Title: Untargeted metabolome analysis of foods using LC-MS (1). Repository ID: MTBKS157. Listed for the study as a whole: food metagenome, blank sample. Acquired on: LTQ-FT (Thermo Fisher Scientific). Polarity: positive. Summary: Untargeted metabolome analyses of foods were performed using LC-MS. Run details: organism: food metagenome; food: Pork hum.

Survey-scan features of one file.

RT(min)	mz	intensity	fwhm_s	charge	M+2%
85.59	271.096	1.6e4	18	-	-
85.59	959.679	1.5e4	97	-	-
85.65	830.556	3.4e4	34	1	-
85.65	567.350	2.2e4	30	-	-
85.65	561.193	1.4e4	97	-	-
85.70	401.290	1.4e4	22	-	-
85.76	798.423	3.8e4	22	-	-
85.76	843.092	2.5e4	65	-	-
85.76	964.813	2.2e4	39	-	-
85.76	675.748	1.5e4	70	-	-
85.82	568.339	9.6e4	46	1	-
85.82	862.541	1.8e4	27	-	-
85.89	973.622	7.9e4	20	1	-
85.89	747.085	1.9e4	178	-	-
85.89	967.418	1.9e4	192	-	-
85.95	933.588	1.9e4	28	-	-
86.09	462.297	3.8e4	32	1	-
86.22	546.282	2.2e5	45	1	6
86.22	960.613	1.3e4	21	-	-
86.29	1039.671	1.4e5	29	1	-
86.29	999.643	9.1e4	25	1	-
86.29	633.397	7.1e4	33	1	-
86.36	450.297	9.7e4	30	1	-
86.36	273.242	4.1e4	34	-	-
86.36	557.456	3.0e4	17	-	-
86.36	255.232	2.3e4	33	-	-
86.36	542.321	2.3e4	33	-	-
86.36	511.446	1.4e4	37	-	-
86.36	1001.667	1.3e4	17	-	-
86.43	442.388	1.5e4	25	-	-
86.58	554.326	1.7e4	26	-	-
86.65	369.263	5.8e4	26	-	-
86.65	1063.676	5.0e4	33	1	-
86.65	482.323	4.6e4	21	1	-
86.65	401.289	2.2e4	21	-	-
86.65	598.378	1.8e4	17	-	-
86.65	1023.642	1.7e4	30	1	-
86.65	391.246	1.4e4	17	-	-
86.79	572.297	2.1e4	37	-	-
86.86	452.313	2.5e4	33	-	-
